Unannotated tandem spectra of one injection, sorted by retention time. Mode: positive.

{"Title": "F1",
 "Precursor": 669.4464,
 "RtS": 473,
 "mz_array": [117.090,185.115,215.166,244.179,301.204,365.135,366.127,389.245,407.201,407.216,447.298,503.310,563.382,658.895,659.469,664.851,666.985,667.084,667.371,667.426,667.477,669.450],
 "intensity_array": [3,2,3,3,4,4,3,3,3,3,5,2,3,3,5,2,8,5,3,4,6,100]}

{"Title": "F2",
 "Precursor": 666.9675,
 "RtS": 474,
 "mz_array": [99.086,115.073,158.962,185.114,215.145,232.985,244.163,331.202,359.239,401.276,427.253,433.183,621.436,626.399,642.650,651.369,659.970,662.932,663.069,663.421,665.442,666.976],
 "intensity_array": [19,20,28,21,21,24,22,29,25,25,20,24,24,22,20,30,27,26,22,65,100,24]}

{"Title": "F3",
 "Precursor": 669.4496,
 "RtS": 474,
 "mz_array": [186.121,200.949,215.147,233.172,244.167,272.178,301.703,322.898,360.758,365.135,407.205,554.367,625.321,633.831,634.405,638.790,666.450,666.847,666.973,667.471,667.523,669.449],
 "intensity_array": [3,3,3,2,5,5,2,2,2,3,3,2,2,2,2,3,2,2,5,9,4,100]}

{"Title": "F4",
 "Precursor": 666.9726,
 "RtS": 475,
 "mz_array": [81.032,157.121,243.159,244.163,259.119,326.207,330.227,337.135,387.227,389.250,398.270,447.290,527.817,658.455,661.158,662.658,663.387,663.451,663.945,664.460,665.436,666.974],
 "intensity_array": [28,32,56,27,27,33,26,56,36,45,27,34,34,31,28,27,35,55,37,81,100,55]}

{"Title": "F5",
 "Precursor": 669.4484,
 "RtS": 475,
 "mz_array": [272.176,311.295,337.106,365.130,397.251,444.260,483.665,503.321,543.260,561.365,637.157,647.675,659.962,662.104,666.442,666.747,666.970,667.077,667.477,667.544,667.639,669.452],
 "intensity_array": [2,2,2,4,2,2,2,2,2,2,2,2,2,2,6,3,5,2,5,2,2,100]}

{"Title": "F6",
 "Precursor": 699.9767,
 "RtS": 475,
 "mz_array": [155.061,158.964,226.953,320.799,337.108,389.249,407.320,430.911,430.949,446.279,553.270,620.646,652.724,670.452,672.562,696.522,696.989,697.492,697.957,698.001,698.456,699.977],
 "intensity_array": [5,12,21,6,17,6,7,11,6,5,7,7,5,7,5,6,10,11,5,8,10,100]}

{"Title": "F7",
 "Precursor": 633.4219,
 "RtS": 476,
 "mz_array": [139.068,158.963,162.932,174.070,177.111,184.887,226.946,235.182,302.848,334.220,362.938,389.276,521.393,559.802,597.309,600.398,612.481,630.402,631.389,631.480,631.916,633.419],
 "intensity_array": [8,9,8,8,8,8,18,10,9,10,8,8,8,10,10,8,8,13,15,9,10,100]}

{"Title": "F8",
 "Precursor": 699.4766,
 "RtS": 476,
 "mz_array": [99.046,117.093,141.072,158.964,175.131,184.884,186.126,226.951,314.198,337.110,338.105,389.271,430.910,465.001,669.459,697.003,697.059,697.461,697.517,697.761,697.906,699.478],
 "intensity_array": [2,7,2,2,4,2,2,2,2,4,3,2,2,2,2,7,2,4,7,2,2,100]}

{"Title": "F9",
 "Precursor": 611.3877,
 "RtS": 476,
 "mz_array": [87.042,90.976,95.089,131.068,164.111,173.115,203.128,336.924,367.849,392.140,564.885,575.828,588.199,588.429,592.198,596.483,605.384,608.042,608.910,609.358,609.422,611.390],
 "intensity_array": [8,3,3,3,3,3,3,4,4,3,3,3,4,3,3,3,3,4,14,7,8,100]}

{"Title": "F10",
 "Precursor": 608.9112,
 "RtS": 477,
 "mz_array": [87.046,133.095,140.044,151.111,169.818,190.109,200.902,203.127,229.138,302.872,316.201,320.129,323.297,337.104,429.273,472.904,553.345,572.352,574.396,588.401,605.378,607.402],
 "intensity_array": [100,34,39,29,34,27,32,31,43,30,31,32,26,81,26,32,38,29,37,27,44,55]}

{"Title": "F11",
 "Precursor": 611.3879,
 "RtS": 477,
 "mz_array": [87.042,101.060,117.156,145.084,177.113,200.948,226.952,229.149,230.141,230.207,282.286,299.147,336.938,426.443,499.345,508.263,554.480,588.400,608.904,609.414,609.462,611.387],
 "intensity_array": [11,3,2,2,2,4,4,2,2,2,2,2,3,2,2,3,2,3,5,4,2,100]}

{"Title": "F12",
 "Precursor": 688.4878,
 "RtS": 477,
 "mz_array": [117.093,163.073,166.094,175.132,186.122,215.143,233.176,244.161,273.182,282.193,291.205,353.182,389.250,447.288,479.260,497.268,621.419,621.480,679.473,685.498,686.427,686.486],
 "intensity_array": [100,14,15,51,29,58,27,46,16,15,16,14,26,25,16,23,14,14,16,25,20,27]}

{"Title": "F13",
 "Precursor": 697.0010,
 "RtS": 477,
 "mz_array": [117.089,158.958,175.132,215.153,226.956,233.174,245.097,270.701,273.181,273.704,302.207,331.210,331.233,337.103,355.769,360.765,398.769,445.283,679.437,693.408,695.470,696.995],
 "intensity_array": [95,32,56,34,50,87,38,27,55,30,37,37,68,34,32,27,44,43,47,48,77,100]}

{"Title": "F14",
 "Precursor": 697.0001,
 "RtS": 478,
 "mz_array": [81.031,117.090,170.091,215.141,218.930,223.939,226.952,273.178,311.295,331.231,337.099,360.252,389.258,430.931,447.822,603.395,678.007,688.503,689.499,693.474,695.458,696.999],
 "intensity_array": [25,30,17,18,18,18,40,35,22,30,78,18,23,17,22,17,18,28,19,30,36,100]}

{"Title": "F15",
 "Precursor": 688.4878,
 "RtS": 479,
 "mz_array": [81.031,90.978,99.080,101.099,117.091,118.097,159.144,175.132,186.125,215.145,233.176,234.179,244.165,273.188,302.206,389.243,418.294,505.341,561.356,563.380,685.462,686.433],
 "intensity_array": [22,9,16,11,79,10,11,39,62,100,34,12,44,18,26,11,10,13,12,11,12,12]}

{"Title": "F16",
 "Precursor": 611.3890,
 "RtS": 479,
 "mz_array": [87.042,113.098,184.888,200.949,203.125,226.952,229.148,316.684,336.937,357.884,403.770,514.750,588.390,588.893,589.375,608.022,608.384,608.721,608.917,609.329,609.411,611.387],
 "intensity_array": [12,3,7,4,4,3,6,3,3,3,3,3,9,6,3,4,4,5,6,5,7,100]}

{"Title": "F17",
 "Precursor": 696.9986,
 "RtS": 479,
 "mz_array": [81.033,87.045,101.097,117.089,135.005,175.133,186.128,215.145,226.953,244.172,273.184,331.216,337.106,365.124,389.256,447.281,621.419,688.997,692.128,694.508,695.483,696.997],
 "intensity_array": [11,13,22,33,9,29,10,26,9,27,17,16,20,9,12,11,11,17,12,12,13,100]}

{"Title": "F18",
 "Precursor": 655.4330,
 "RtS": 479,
 "mz_array": [117.098,130.017,166.124,200.953,226.950,229.135,302.211,337.107,338.110,438.335,487.317,585.426,604.410,629.268,632.433,632.920,652.413,652.952,653.069,653.441,653.474,655.434],
 "intensity_array": [4,3,3,4,3,3,5,20,17,3,3,6,3,3,4,3,6,5,7,4,5,100]}

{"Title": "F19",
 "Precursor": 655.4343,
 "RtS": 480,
 "mz_array": [87.045,99.082,200.120,221.107,221.139,302.198,337.106,338.104,339.102,365.138,505.336,608.413,632.933,633.793,652.082,652.421,652.722,652.964,653.082,653.369,653.460,655.435],
 "intensity_array": [12,5,6,3,2,2,18,14,2,3,2,3,3,2,4,5,3,4,4,2,11,100]}

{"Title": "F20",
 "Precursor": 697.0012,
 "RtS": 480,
 "mz_array": [117.089,157.125,175.135,186.912,215.146,233.168,244.167,279.885,302.221,331.221,337.101,389.244,389.271,445.275,447.290,488.320,505.342,679.468,688.491,690.007,694.392,697.003],
 "intensity_array": [69,17,36,20,32,27,54,15,17,24,37,24,16,19,30,15,16,19,37,28,19,100]}

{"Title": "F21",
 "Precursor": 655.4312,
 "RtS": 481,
 "mz_array": [81.032,226.945,237.225,240.744,242.843,337.100,338.109,362.317,368.335,375.244,521.632,590.407,637.384,644.958,645.941,648.644,652.462,652.711,652.946,653.065,653.453,655.435],
 "intensity_array": [4,3,3,4,3,18,28,5,3,3,3,4,4,3,4,4,3,3,11,8,9,100]}

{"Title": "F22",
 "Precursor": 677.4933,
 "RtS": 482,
 "mz_array": [87.044,117.090,118.101,166.126,175.131,184.887,195.151,200.953,226.952,262.194,337.105,338.111,365.137,366.139,404.914,632.435,652.075,660.372,674.459,674.497,675.433,675.485],
 "intensity_array": [7,25,6,9,27,6,6,7,9,8,41,15,100,28,9,7,7,7,6,8,7,6]}

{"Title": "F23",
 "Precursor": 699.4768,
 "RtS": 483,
 "mz_array": [99.080,117.090,215.145,226.951,244.171,302.208,331.217,337.109,362.932,389.253,447.307,505.336,563.374,621.403,688.494,688.992,695.994,696.497,696.999,697.501,697.960,699.478],
 "intensity_array": [1,3,1,2,2,2,1,1,1,1,2,1,1,1,1,3,1,1,5,6,1,100]}

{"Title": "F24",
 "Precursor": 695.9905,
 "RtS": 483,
 "mz_array": [81.032,175.128,186.120,215.139,216.924,226.955,244.171,273.186,293.216,302.211,331.201,371.242,505.330,506.339,534.394,563.396,621.423,679.419,691.898,692.476,693.464,695.996],
 "intensity_array": [62,40,66,70,79,56,84,51,40,100,75,60,70,47,53,69,61,46,52,53,63,56]}

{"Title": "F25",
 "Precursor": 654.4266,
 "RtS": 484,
 "mz_array": [158.961,186.126,207.118,237.114,252.146,309.849,315.191,337.035,337.103,338.107,354.911,380.023,467.371,609.147,619.364,632.282,637.386,651.080,651.445,652.051,652.440,654.422],
 "intensity_array": [3,3,3,3,3,3,3,4,100,28,3,3,3,3,6,3,3,3,8,4,4,19]}

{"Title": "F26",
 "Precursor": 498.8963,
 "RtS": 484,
 "mz_array": [90.977,158.963,177.114,183.121,191.110,218.922,226.922,226.952,252.872,262.096,270.883,293.159,301.911,362.846,369.183,418.980,454.983,460.335,472.898,496.330,496.403,497.351],
 "intensity_array": [41,24,23,19,27,14,18,100,18,18,23,18,20,18,16,32,20,17,14,14,16,32]}

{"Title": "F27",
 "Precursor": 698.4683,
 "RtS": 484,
 "mz_array": [101.100,115.075,117.093,157.121,175.133,185.118,186.126,215.148,243.158,244.164,302.207,330.225,331.739,337.110,447.297,498.903,505.872,688.486,695.471,695.996,696.499,698.470],
 "intensity_array": [2,4,4,3,3,3,3,4,4,3,3,2,3,6,3,3,3,3,5,10,7,100]}

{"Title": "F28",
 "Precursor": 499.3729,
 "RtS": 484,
 "mz_array": [87.041,90.976,158.965,179.101,193.114,201.045,204.067,217.109,226.953,252.837,361.002,400.267,426.187,430.900,446.397,454.317,457.319,496.267,497.254,497.342,497.378,499.376],
 "intensity_array": [6,19,31,6,8,6,7,6,25,8,7,6,6,7,6,6,7,6,6,14,6,100]}

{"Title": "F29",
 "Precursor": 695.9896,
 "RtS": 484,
 "mz_array": [117.089,140.070,158.963,175.134,184.890,186.120,215.147,233.178,244.167,273.179,302.704,337.099,447.297,452.987,505.333,621.412,692.459,692.917,693.000,693.446,693.501,695.992],
 "intensity_array": [70,40,54,57,46,76,57,52,62,45,53,64,65,64,100,56,59,45,42,73,67,89]}

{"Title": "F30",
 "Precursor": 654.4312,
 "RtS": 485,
 "mz_array": [97.101,101.066,158.968,181.044,184.890,242.919,244.167,306.834,308.724,320.874,323.081,337.105,338.105,340.117,366.241,447.897,497.315,514.797,619.411,652.403,652.829,654.427],
 "intensity_array": [3,5,3,3,3,2,2,2,3,3,2,100,25,3,2,2,3,5,4,9,2,12]}

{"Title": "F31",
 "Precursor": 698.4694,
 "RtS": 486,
 "mz_array": [115.075,117.087,185.117,197.114,200.125,214.139,222.874,301.196,311.187,337.106,389.244,430.918,561.366,563.377,679.477,691.167,694.435,695.924,695.986,696.489,696.933,698.469],
 "intensity_array": [2,3,4,2,2,3,2,2,2,7,3,3,3,2,2,4,2,4,5,8,2,100]}

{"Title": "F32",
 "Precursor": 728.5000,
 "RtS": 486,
 "mz_array": [81.031,139.073,173.115,184.888,197.130,244.165,245.114,265.169,302.209,430.293,431.282,571.335,685.436,698.478,699.483,724.971,725.016,725.489,726.022,726.517,726.998,728.497],
 "intensity_array": [3,3,3,4,3,4,3,3,6,4,4,3,3,4,5,8,5,8,6,10,3,100]}

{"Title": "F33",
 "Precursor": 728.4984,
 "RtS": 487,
 "mz_array": [175.132,184.889,252.877,280.249,302.971,320.850,331.207,337.105,365.135,389.288,476.844,638.341,675.443,724.608,724.968,725.461,725.517,725.607,726.015,726.522,726.603,728.497],
 "intensity_array": [3,3,3,3,3,3,5,4,4,2,3,2,3,15,12,7,2,8,8,3,3,100]}

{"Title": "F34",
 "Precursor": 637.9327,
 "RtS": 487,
 "mz_array": [81.032,87.044,226.117,226.951,229.135,261.127,295.244,325.202,326.202,330.243,337.238,430.909,569.991,590.617,604.440,617.421,617.920,629.084,634.201,635.412,635.483,637.931],
 "intensity_array": [34,100,28,31,13,14,14,39,19,19,20,30,15,16,15,22,23,15,28,38,19,81]}

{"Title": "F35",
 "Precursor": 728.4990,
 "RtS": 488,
 "mz_array": [117.089,184.888,186.121,215.143,273.184,365.141,414.299,717.525,718.007,724.451,724.609,724.963,725.143,725.475,725.606,725.965,726.020,726.402,726.461,726.531,726.608,728.500],
 "intensity_array": [2,2,2,3,2,2,2,2,3,2,13,4,2,6,4,3,8,2,2,6,2,100]}

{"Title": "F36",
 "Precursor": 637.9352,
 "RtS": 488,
 "mz_array": [87.043,175.966,184.886,200.053,200.896,226.947,229.149,258.157,266.148,325.200,337.092,350.281,362.897,430.905,608.445,617.397,634.285,634.446,635.459,635.969,636.339,637.933],
 "intensity_array": [100,14,22,13,16,27,15,15,15,39,15,15,21,29,15,27,15,18,22,21,25,88]}

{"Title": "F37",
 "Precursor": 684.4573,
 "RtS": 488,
 "mz_array": [87.047,99.080,115.073,117.087,185.116,226.916,244.162,302.204,316.210,338.104,339.114,366.132,387.247,389.245,408.387,534.630,661.454,681.469,681.968,682.062,682.435,684.457],
 "intensity_array": [7,6,4,5,5,4,6,4,4,4,5,4,8,4,4,4,5,10,6,4,4,100]}

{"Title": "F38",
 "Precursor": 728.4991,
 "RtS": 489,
 "mz_array": [117.089,146.142,157.104,175.132,233.178,244.165,302.206,365.142,414.308,505.343,717.497,724.479,724.606,724.971,725.436,725.473,725.532,725.613,725.969,726.030,726.527,728.499],
 "intensity_array": [2,1,1,2,2,1,1,1,1,1,1,1,5,4,2,2,1,2,2,7,7,100]}

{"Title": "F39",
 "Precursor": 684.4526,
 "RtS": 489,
 "mz_array": [115.077,173.120,184.887,199.082,229.127,243.154,271.149,366.146,533.340,602.326,621.414,632.941,638.404,640.008,661.500,661.937,680.457,680.936,681.441,681.952,682.459,684.451],
 "intensity_array": [7,4,3,3,3,3,4,5,4,3,5,4,3,3,3,3,3,7,4,3,9,100]}

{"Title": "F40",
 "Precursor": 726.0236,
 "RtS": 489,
 "mz_array": [117.089,118.095,175.131,184.890,185.892,215.137,226.949,233.176,331.215,505.872,592.819,594.331,621.234,657.422,661.861,722.487,722.772,723.487,723.603,724.401,724.468,726.014],
 "intensity_array": [16,18,17,16,20,17,14,14,16,15,14,15,20,14,15,19,16,18,78,40,87,100]}

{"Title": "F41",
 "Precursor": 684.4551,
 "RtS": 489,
 "mz_array": [101.097,117.090,272.196,302.215,355.242,365.138,366.135,367.137,441.266,562.363,563.374,585.422,661.448,665.675,673.965,677.000,680.948,681.449,681.986,682.479,682.929,684.458],
 "intensity_array": [4,3,2,2,2,3,4,2,2,2,4,2,3,2,2,2,6,5,9,4,2,100]}

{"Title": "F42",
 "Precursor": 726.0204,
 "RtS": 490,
 "mz_array": [117.091,175.118,175.137,215.145,264.936,271.156,273.178,313.195,360.255,360.756,389.252,621.320,679.449,685.453,717.505,717.999,718.045,723.413,723.594,723.997,724.464,726.027],
 "intensity_array": [33,24,34,51,18,23,26,25,19,17,22,35,20,19,18,17,22,51,36,19,62,100]}

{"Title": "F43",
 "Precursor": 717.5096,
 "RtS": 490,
 "mz_array": [81.032,99.080,101.096,117.090,157.105,175.132,186.123,215.145,233.174,244.166,273.185,291.216,302.209,302.708,389.255,447.293,505.331,563.371,621.420,680.442,684.465,684.964],
 "intensity_array": [16,21,28,100,18,39,79,68,36,47,23,26,29,18,32,24,19,17,13,24,19,14]}

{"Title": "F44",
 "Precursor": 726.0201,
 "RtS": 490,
 "mz_array": [81.030,99.080,117.089,175.132,186.122,233.171,273.188,291.222,331.223,389.256,447.289,505.341,563.381,621.323,717.486,722.474,723.365,723.404,723.602,724.088,724.463,726.014],
 "intensity_array": [13,12,24,20,22,10,12,10,17,17,14,11,19,19,11,16,18,14,34,10,100,43]}

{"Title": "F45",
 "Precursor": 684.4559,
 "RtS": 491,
 "mz_array": [159.119,175.137,184.894,287.180,288.911,301.163,366.136,381.394,473.271,478.850,632.437,646.636,661.440,661.957,679.478,680.954,681.440,681.971,682.078,682.471,682.933,684.455],
 "intensity_array": [3,4,3,2,2,2,3,3,2,3,3,3,3,5,3,4,8,6,2,7,3,100]}

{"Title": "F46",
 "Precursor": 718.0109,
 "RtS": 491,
 "mz_array": [81.031,115.075,117.091,157.105,175.135,176.136,186.126,215.144,233.176,244.166,264.184,273.188,291.211,302.212,331.223,371.238,389.247,447.292,545.367,563.372,621.419,679.456],
 "intensity_array": [21,18,100,16,18,13,95,76,37,57,13,53,17,15,18,13,16,25,11,20,19,13]}

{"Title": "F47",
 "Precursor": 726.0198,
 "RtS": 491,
 "mz_array": [99.080,117.090,175.132,186.122,215.145,233.176,273.182,331.229,389.273,447.296,505.336,619.402,621.422,679.467,717.509,718.017,722.513,723.512,723.605,724.399,724.462,726.017],
 "intensity_array": [18,32,22,38,40,17,45,20,33,30,28,17,17,17,34,17,21,22,22,20,67,100]}

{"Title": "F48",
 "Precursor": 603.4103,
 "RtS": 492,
 "mz_array": [184.884,186.124,200.954,229.906,276.336,323.234,338.099,352.867,382.176,402.884,455.850,469.788,536.981,579.064,594.407,600.339,601.049,601.384,601.439,601.471,601.588,603.409],
 "intensity_array": [9,4,4,4,4,5,5,5,4,4,4,4,6,5,5,6,5,4,15,12,4,100]}

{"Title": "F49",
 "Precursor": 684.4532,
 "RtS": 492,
 "mz_array": [117.087,200.120,215.990,216.920,230.146,321.250,337.069,366.136,367.150,389.288,597.403,626.081,661.950,662.443,663.643,680.011,680.943,681.442,681.976,682.470,682.589,684.453],
 "intensity_array": [4,2,2,3,3,2,2,5,3,2,3,3,4,3,3,2,13,9,7,8,2,100]}

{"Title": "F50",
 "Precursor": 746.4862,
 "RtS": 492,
 "mz_array": [87.045,158.969,166.088,200.951,226.951,307.887,336.941,337.939,425.853,472.907,473.898,548.080,548.799,577.520,641.011,735.511,743.556,744.008,744.496,744.594,744.841,746.484],
 "intensity_array": [6,6,7,8,14,6,8,6,6,7,6,6,7,7,7,7,6,15,16,6,26,100]}

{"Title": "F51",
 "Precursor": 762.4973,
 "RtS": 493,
 "mz_array": [101.073,182.897,263.251,345.247,352.894,421.219,488.869,611.330,624.857,631.101,725.460,726.109,727.499,728.413,728.495,729.002,729.500,729.993,753.526,758.503,758.589,759.513],
 "intensity_array": [8,7,6,7,8,11,6,7,6,7,7,7,16,6,100,70,39,27,6,7,7,14]}

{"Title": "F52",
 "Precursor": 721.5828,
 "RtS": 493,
 "mz_array": [81.031,99.080,117.090,118.093,175.135,186.123,215.145,233.172,244.174,273.184,389.252,418.807,503.327,505.329,563.380,564.390,621.423,679.470,680.458,717.509,719.489,721.586],
 "intensity_array": [30,24,52,22,39,47,56,26,33,44,33,23,26,39,31,23,30,31,27,21,20,100]}

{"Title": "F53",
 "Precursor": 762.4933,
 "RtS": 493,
 "mz_array": [101.070,166.074,216.921,226.951,298.235,502.389,724.462,725.480,725.971,727.477,728.499,728.998,729.346,729.499,730.036,733.491,745.175,746.232,759.500,759.564,759.691,760.536],
 "intensity_array": [11,9,10,16,7,7,9,15,14,9,100,76,7,43,19,9,8,9,18,18,9,11]}

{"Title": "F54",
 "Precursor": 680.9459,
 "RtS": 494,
 "mz_array": [128.954,133.089,157.130,158.962,190.118,226.955,270.977,297.237,337.105,338.104,339.110,365.135,366.138,367.142,606.873,677.415,677.976,678.421,678.460,679.392,679.422,680.943],
 "intensity_array": [4,4,4,5,4,14,4,4,77,4,4,100,27,9,4,10,11,7,10,5,6,56]}

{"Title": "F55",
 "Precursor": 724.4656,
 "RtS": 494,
 "mz_array": [87.045,117.092,175.133,233.174,244.157,273.194,273.694,302.210,331.211,360.752,389.248,447.298,505.336,563.371,621.415,677.429,679.460,717.512,721.589,722.002,722.575,724.466],
 "intensity_array": [14,25,23,13,15,19,12,16,15,13,16,14,19,13,18,13,23,17,31,13,19,100]}

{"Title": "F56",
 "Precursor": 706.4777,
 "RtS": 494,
 "mz_array": [87.047,101.096,117.089,118.093,137.106,175.110,195.151,226.952,233.174,252.878,262.192,365.139,430.914,436.886,670.430,702.472,702.958,703.456,703.531,703.635,703.969,706.471],
 "intensity_array": [16,13,46,20,24,16,13,31,62,13,16,71,19,13,18,17,100,55,26,21,35,42]}

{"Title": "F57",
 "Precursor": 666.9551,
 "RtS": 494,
 "mz_array": [87.044,184.887,200.949,201.945,226.947,229.142,260.935,275.205,311.299,337.095,391.317,528.685,552.866,560.158,561.421,600.427,626.418,663.464,664.453,665.383,665.446,666.950],
 "intensity_array": [43,24,18,21,68,22,19,18,72,36,22,17,17,22,19,69,21,35,60,21,49,100]}

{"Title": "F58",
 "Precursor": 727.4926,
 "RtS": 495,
 "mz_array": [81.030,117.090,166.128,175.131,184.889,186.127,215.145,226.953,233.178,244.162,273.189,302.206,447.285,505.351,563.368,717.499,724.470,724.954,724.996,725.476,725.520,727.493],
 "intensity_array": [3,3,3,5,3,2,3,4,2,4,6,3,2,3,3,3,12,6,8,9,5,100]}

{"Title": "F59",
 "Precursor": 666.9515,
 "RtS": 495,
 "mz_array": [83.078,87.045,115.074,175.133,200.116,216.921,308.663,311.294,346.791,365.135,387.260,402.890,599.446,600.440,621.411,646.660,647.434,663.428,663.476,664.477,665.441,666.951],
 "intensity_array": [34,66,22,25,23,23,24,60,28,22,23,23,29,32,30,22,39,27,55,51,34,100]}

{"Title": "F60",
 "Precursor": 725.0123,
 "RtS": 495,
 "mz_array": [115.075,117.090,157.127,186.124,215.142,233.176,244.166,255.160,313.198,331.214,387.240,445.282,447.293,447.322,505.336,563.385,718.522,721.458,721.996,722.485,723.382,723.479],
 "intensity_array": [88,91,78,100,46,93,78,43,44,79,70,57,67,46,98,67,48,44,45,51,64,62]}

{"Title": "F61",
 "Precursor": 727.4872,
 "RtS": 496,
 "mz_array": [115.074,175.130,231.155,233.171,244.167,273.185,302.205,365.146,389.255,445.285,505.357,592.791,599.430,677.438,717.518,724.470,724.973,725.017,725.474,725.505,725.836,727.492],
 "intensity_array": [3,3,2,3,3,3,3,2,2,2,2,2,2,2,2,8,7,7,5,4,3,100]}

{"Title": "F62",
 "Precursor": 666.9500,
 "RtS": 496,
 "mz_array": [87.043,90.973,158.960,200.121,203.138,216.929,251.047,258.165,311.292,325.195,357.189,362.933,365.148,599.430,617.916,646.431,647.448,647.951,663.454,664.452,664.486,665.446],
 "intensity_array": [100,12,15,14,19,12,10,11,13,12,10,10,13,27,13,15,11,10,21,12,14,19]}

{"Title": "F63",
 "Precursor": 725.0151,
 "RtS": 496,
 "mz_array": [89.058,175.135,233.175,255.160,273.182,302.216,337.111,389.257,405.186,437.191,463.251,505.344,561.360,599.427,621.416,717.508,718.012,721.588,721.969,722.467,722.596,722.979],
 "intensity_array": [45,64,48,75,44,94,45,52,42,43,47,44,60,55,42,50,45,51,83,67,100,48]}

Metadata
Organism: Homo sapiens
Acquired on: maXis
Preparation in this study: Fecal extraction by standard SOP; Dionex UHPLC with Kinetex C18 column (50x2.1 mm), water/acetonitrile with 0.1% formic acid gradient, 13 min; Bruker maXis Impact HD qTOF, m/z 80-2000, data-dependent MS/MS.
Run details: material: feces
Data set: Danone fermentation study
